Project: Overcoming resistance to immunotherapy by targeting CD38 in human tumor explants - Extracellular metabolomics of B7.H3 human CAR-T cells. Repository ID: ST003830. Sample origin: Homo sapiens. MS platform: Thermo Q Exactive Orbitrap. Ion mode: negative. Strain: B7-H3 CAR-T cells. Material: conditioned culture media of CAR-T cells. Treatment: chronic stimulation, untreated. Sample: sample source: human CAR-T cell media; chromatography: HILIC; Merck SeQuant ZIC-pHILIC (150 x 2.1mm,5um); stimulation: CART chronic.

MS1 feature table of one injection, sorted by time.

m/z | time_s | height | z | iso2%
407.172 | 377 | 2.6e5 | - | -
186.971 | 378 | 5.3e5 | - | -
340.070 | 378 | 3.7e5 | - | -
277.056 | 378 | 3.0e5 | - | -
374.115 | 378 | 2.5e5 | - | -
89.002 | 379 | 9.7e5 | - | -
233.029 | 379 | 8.0e5 | - | -
99.008 | 379 | 6.9e5 | - | -
302.000 | 379 | 6.4e5 | - | -
285.085 | 379 | 4.2e5 | - | -
327.996 | 379 | 3.1e5 | - | -
112.988 | 379 | 3.0e5 | - | -
114.024 | 381 | 1.5e6 | - | -
89.015 | 381 | 8.9e5 | - | -
385.024 | 381 | 8.3e5 | - | -
89.032 | 381 | 7.8e5 | - | -
186.054 | 381 | 6.8e5 | - | -
187.013 | 381 | 6.0e5 | - | -
319.077 | 381 | 5.5e5 | - | -
201.088 | 381 | 5.5e5 | - | -
100.040 | 381 | 5.2e5 | - | -
187.067 | 381 | 4.8e5 | - | -
137.024 | 381 | 3.1e5 | - | -
149.043 | 381 | 2.7e5 | - | -
211.008 | 382 | 6.5e5 | - | -
322.040 | 382 | 6.0e5 | - | -
299.068 | 382 | 5.0e5 | - | -
165.991 | 382 | 3.2e5 | - | -
187.061 | 383 | 3.3e5 | - | -
192.997 | 384 | 2.3e6 | - | -
229.082 | 384 | 2.0e6 | - | -
201.037 | 384 | 6.1e5 | - | -
187.025 | 384 | 5.9e5 | - | -
187.056 | 384 | 5.1e5 | - | -
257.077 | 384 | 4.4e5 | - | -
283.068 | 384 | 3.4e5 | - | -
116.024 | 384 | 3.2e5 | - | -
128.030 | 385 | 9.7e5 | - | -
89.034 | 385 | 3.3e5 | - | -
505.131 | 385 | 3.1e5 | - | -
323.050 | 385 | 2.7e5 | - | -
187.027 | 386 | 5.6e5 | - | -
179.056 | 386 | 3.0e5 | - | -
279.059 | 388 | 2.5e6 | 1 | -
89.028 | 388 | 1.4e6 | - | -
158.061 | 388 | 3.2e5 | - | -
251.094 | 388 | 3.1e5 | - | -
297.045 | 388 | 3.0e5 | - | -
166.054 | 389 | 8.3e5 | - | -
89.047 | 389 | 7.9e5 | - | -
89.033 | 389 | 7.7e5 | - | -
89.029 | 389 | 6.9e5 | - | -
323.041 | 389 | 6.5e5 | - | -
187.068 | 389 | 5.3e5 | - | -
122.024 | 389 | 3.5e5 | - | -
121.050 | 390 | 2.6e6 | - | -
225.024 | 390 | 9.7e5 | - | -
128.039 | 390 | 9.5e5 | - | -
240.048 | 390 | 2.8e5 | - | -
130.092 | 390 | 2.7e5 | - | -
187.058 | 390 | 2.7e5 | - | -
147.047 | 391 | 5.7e5 | - | -
187.111 | 391 | 5.1e5 | - | -
293.033 | 392 | 6.5e5 | - | -
223.008 | 392 | 2.9e5 | - | -
371.121 | 393 | 2.9e5 | - | -
187.033 | 396 | 1.6e6 | - | -
187.035 | 396 | 1.3e6 | - | -
232.020 | 397 | 3.1e5 | - | -
301.041 | 397 | 2.6e5 | - | -
202.119 | 400 | 4.6e5 | - | -
232.924 | 401 | 3.0e5 | - | -
254.015 | 402 | 2.7e6 | - | -
91.029 | 402 | 9.8e5 | - | -
310.096 | 402 | 7.4e5 | - | -
111.008 | 406 | 1.7e6 | - | -
128.030 | 406 | 6.5e5 | - | -
270.101 | 407 | 4.1e5 | - | -
150.042 | 407 | 3.4e5 | - | -
153.030 | 408 | 3.2e5 | - | -
277.073 | 409 | 2.6e5 | - | -
306.057 | 411 | 4.2e5 | - | -
236.004 | 412 | 5.3e5 | - | -
194.905 | 412 | 5.0e5 | - | -
90.028 | 414 | 2.1e6 | - | -
155.001 | 415 | 1.4e6 | - | -
146.082 | 415 | 8.1e5 | 1 | -
382.967 | 415 | 2.7e5 | - | -
209.949 | 416 | 1.2e6 | 1 | -
240.901 | 416 | 4.7e5 | - | -
141.017 | 420 | 1.1e6 | - | -
99.006 | 420 | 5.4e5 | - | -
339.927 | 420 | 4.2e5 | - | -
243.899 | 420 | 3.4e5 | - | -
231.943 | 420 | 2.9e5 | - | -
198.954 | 420 | 2.7e5 | - | -
357.937 | 421 | 3.5e5 | 1 | -
217.082 | 423 | 6.3e5 | - | -
201.025 | 425 | 9.9e5 | - | -
341.120 | 425 | 4.8e5 | - | -
